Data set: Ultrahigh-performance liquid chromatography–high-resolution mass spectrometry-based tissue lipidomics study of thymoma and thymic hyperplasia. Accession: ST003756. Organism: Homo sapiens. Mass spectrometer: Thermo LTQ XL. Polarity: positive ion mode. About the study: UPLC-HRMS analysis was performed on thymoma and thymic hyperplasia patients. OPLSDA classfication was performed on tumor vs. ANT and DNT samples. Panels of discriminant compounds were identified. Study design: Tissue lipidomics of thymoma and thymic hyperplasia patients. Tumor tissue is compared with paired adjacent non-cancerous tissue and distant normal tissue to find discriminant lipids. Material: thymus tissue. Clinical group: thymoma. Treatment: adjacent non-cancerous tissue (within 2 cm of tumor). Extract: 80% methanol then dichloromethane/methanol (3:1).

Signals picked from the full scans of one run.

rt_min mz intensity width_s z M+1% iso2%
8.13 745.611 1.8e4 9 - - -
8.13 906.595 1.7e4 15 - - -
8.13 183.896 1.1e4 23 - - -
8.13 198.349 7.6e3 13 - - -
8.13 782.605 7.2e3 6 - - -
8.13 339.334 6.9e3 13 - - -
8.13 705.562 5.9e3 13 - - -
8.14 198.269 3.5e4 12 - - -
8.14 183.645 2.7e4 22 - - -
8.14 772.523 2.3e4 14 1 43 -
8.14 753.563 1.4e4 15 - - -
8.14 701.510 1.4e4 5 - - -
8.14 734.330 9.5e3 9 - - -
8.14 618.265 7.9e3 7 - - -
8.14 241.511 7.3e3 6 - - -
8.14 198.188 7.3e3 10 - - -
8.14 315.443 6.8e3 6 - - -
8.16 839.561 2.6e4 29 - - -
8.16 722.511 1.8e4 23 - - -
8.16 734.691 1.7e4 9 - - -
8.16 736.555 1.3e4 6 - - -
8.16 753.586 1.3e4 13 - - -
8.16 732.560 1.2e4 15 - - -
8.16 966.035 1.2e4 6 - - -
8.16 734.763 8.2e3 8 - - -
8.16 610.530 7.6e3 5 - - -
8.16 726.516 5.9e3 9 - - -
8.17 734.643 3.3e4 15 1 48 -
8.17 200.136 2.4e4 11 - - -
8.17 734.492 2.3e4 15 1 64 -
8.17 770.621 2.1e4 9 - - -
8.17 744.610 2.1e4 16 - - -
8.17 734.468 2.0e4 21 1 45 -
8.17 735.509 1.9e4 12 1 27 -
8.17 735.440 9.8e3 13 - - -
8.17 735.494 9.6e3 14 - - -
8.19 758.590 1.8e4 9 - - -
8.19 734.698 1.4e4 20 - - -
8.19 762.549 1.3e4 5 - - -
8.19 731.669 1.0e4 13 - - -
8.20 738.580 2.2e4 22 - - -
8.20 732.581 1.2e4 15 - - -
8.20 182.904 7.9e3 14 - - -
8.22 760.767 1.3e4 4 - - -
8.22 767.049 7.2e3 7 - - -
8.22 174.128 5.9e3 4 - - -
8.23 734.513 4.0e4 4 1 45 -
8.23 761.643 4.0e4 23 - - -
8.23 429.345 1.6e4 9 - - -
8.23 731.657 1.3e4 16 - - -
8.23 744.574 1.1e4 7 - - -
8.23 727.567 9.3e3 6 - - -
8.23 315.437 8.0e3 4 - - -
8.25 760.655 6.1e4 10 1 52 18
8.25 564.534 6.0e4 24 - - -
8.25 798.539 2.8e4 28 1 49 -
8.25 760.460 2.5e4 12 3 95 -
8.25 761.676 2.3e4 11 - - -
8.25 760.376 2.2e4 6 - - -
8.25 734.661 2.2e4 18 - - -
8.25 760.806 2.2e4 4 - - -
8.25 190.400 1.9e4 27 - - -
8.25 760.427 1.8e4 22 3 118 -
8.25 730.540 1.8e4 11 - - -
8.25 761.465 1.7e4 21 - - -
8.25 731.549 1.6e4 12 - - -
8.25 760.407 1.4e4 12 1 61 -
8.25 966.018 1.3e4 4 - - -
8.25 760.277 9.6e3 7 - - -
8.25 618.252 9.1e3 4 - - -
8.25 727.528 8.8e3 6 - - -
8.25 241.507 8.1e3 4 - - -
8.26 760.520 7.3e4 9 1 52 -
8.26 190.149 3.9e4 28 2 17 -
8.26 760.389 1.8e4 10 1 59 -
8.26 761.497 1.8e4 5 - - -
8.26 768.568 1.4e4 8 - - -
8.26 1143.923 1.3e4 12 1 86 -
8.26 760.920 1.0e4 5 2 101 -
8.28 283.742 4.9e4 58 - - -
8.28 200.133 3.0e4 5 - - -
8.28 734.477 2.4e4 18 - - -
8.28 731.644 2.1e4 11 - - -
8.28 761.685 2.1e4 9 - - -
8.28 760.859 1.7e4 12 - - -
8.28 760.315 1.2e4 19 2 123 -
8.28 190.274 1.0e4 22 - - -
8.28 241.512 9.9e3 7 - - -
8.28 682.515 9.9e3 20 - - -
8.29 734.624 4.3e4 24 - - -
8.29 769.555 3.3e4 24 - - -
8.29 811.567 3.0e4 12 - - -
8.29 731.636 3.0e4 20 1 41 -
8.29 761.514 2.0e4 10 - - -
8.29 701.556 1.5e4 8 - - -
8.29 760.873 1.5e4 14 - - -
8.29 760.306 1.4e4 9 2 104 -
8.29 760.347 1.4e4 9 - - -
8.29 761.426 1.3e4 6 - - -
8.29 761.459 1.2e4 8 - - -
8.29 760.260 1.0e4 5 - - -
8.29 186.855 9.8e3 20 - - -
8.29 399.769 8.8e3 4 - - -
8.29 766.715 8.5e3 26 - - -
8.31 198.265 3.9e4 4 - - -
8.31 761.519 3.8e4 15 - - -
8.31 565.538 2.4e4 27 - - -
8.31 760.287 1.6e4 12 2 136 -
8.31 760.992 1.6e4 15 - - -
8.31 848.555 1.5e4 30 - - -
8.31 761.150 8.2e3 10 - - -
8.31 524.849 6.6e3 10 - - -
8.32 772.609 1.8e4 19 - - -
8.32 760.838 1.7e4 7 - - -
8.32 844.536 1.5e4 12 - - -
8.32 760.353 1.4e4 10 - - -
8.34 810.635 7.2e4 20 - - -
8.34 760.716 2.5e4 19 - - -
8.34 760.465 2.5e4 5 - - -
8.34 731.576 2.0e4 8 - - -
8.34 273.494 1.8e4 19 - - -
8.34 810.707 1.2e4 5 - - -
8.34 760.960 1.1e4 20 - - -
8.34 760.324 1.1e4 4 2 119 -
8.34 198.347 9.8e3 9 - - -
8.34 726.526 9.4e3 15 - - -
8.34 202.904 9.2e3 22 - - -
8.34 294.577 8.7e3 10 - - -
8.34 1142.301 7.3e3 15 - - -
8.34 283.548 7.0e3 20 - - -
8.34 877.557 6.8e3 10 - - -
8.35 760.505 3.8e4 24 1 58 -
8.35 760.710 3.1e4 21 1 39 -
8.35 760.750 2.5e4 17 - - -
8.35 729.554 1.5e4 21 - - -
8.35 760.950 1.1e4 12 - - -
8.35 760.295 1.1e4 16 2 130 -
8.35 730.577 1.1e4 22 - - -
8.35 760.910 1.0e4 7 - - -
8.35 767.576 1.0e4 19 - - -
8.35 933.627 8.0e3 10 - - -
8.35 283.645 7.0e3 18 - - -
8.37 734.529 3.5e4 13 - - -
8.37 760.703 2.9e4 11 1 41 -
8.37 784.639 2.7e4 21 1 41 -
8.37 200.137 2.7e4 7 - - -
8.37 202.653 1.8e4 24 - - -
8.37 734.496 1.8e4 7 - - -
8.37 734.470 1.6e4 6 - - -
8.37 760.894 1.5e4 16 - - -
8.37 706.575 9.6e3 10 - - -
8.37 812.647 8.9e3 7 - - -
8.37 731.538 8.3e3 7 - - -
8.38 760.670 4.9e4 22 - - -
8.38 760.495 4.2e4 23 1 53 -
8.38 761.529 3.0e4 13 - - -
8.38 196.252 9.5e3 22 - - -
8.38 779.557 9.0e3 9 - - -
8.40 810.528 2.3e4 8 1 60 -
8.40 734.507 2.2e4 6 - - -
8.40 810.751 7.2e3 15 - - -
8.41 811.643 3.1e4 11 - - -
8.41 786.562 1.6e4 7 - - -
8.41 761.393 1.3e4 18 - - -
8.41 966.025 1.3e4 10 - - -
8.41 838.636 1.1e4 6 - - -
8.41 810.476 1.0e4 7 - - -
8.41 315.440 9.8e3 11 - - -
8.41 241.509 9.5e3 8 - - -
8.41 845.540 6.6e3 13 - - -
8.43 760.660 6.6e4 25 1 43 -
8.43 783.636 5.8e4 22 - - -
8.43 760.472 2.8e4 20 1 73 -
8.43 796.621 2.3e4 23 - - -
8.43 770.621 2.2e4 8 - - -
8.43 761.747 1.3e4 8 - - -
8.43 760.359 1.2e4 14 1 60 -
8.43 338.333 1.1e4 18 - - -
8.43 770.558 7.8e3 25 - - -
8.43 762.900 5.9e3 9 - - -
8.44 761.545 3.9e4 9 - - -
8.44 200.135 2.9e4 13 - - -
8.44 760.396 1.7e4 21 3 164 -
8.44 761.714 1.4e4 13 - - -
8.44 876.552 1.4e4 17 - - -
8.44 760.923 1.1e4 9 - - -
8.46 760.441 2.9e4 4 3 77 -
8.46 810.490 1.9e4 5 - - -
8.46 760.409 1.9e4 13 3 112 -
8.46 429.347 1.8e4 10 - - -
8.46 760.377 1.8e4 10 - - -
8.46 761.443 1.7e4 7 - - -
8.46 810.510 1.5e4 7 - - -
8.46 761.452 1.3e4 15 - - -
8.46 760.901 1.2e4 7 2 97 -
8.46 399.769 1.0e4 17 2 71 -
8.46 618.257 9.6e3 10 - - -
8.46 760.981 7.8e3 8 - - -
8.46 184.073 7.5e3 15 - - -
8.46 805.070 6.7e3 14 - - -
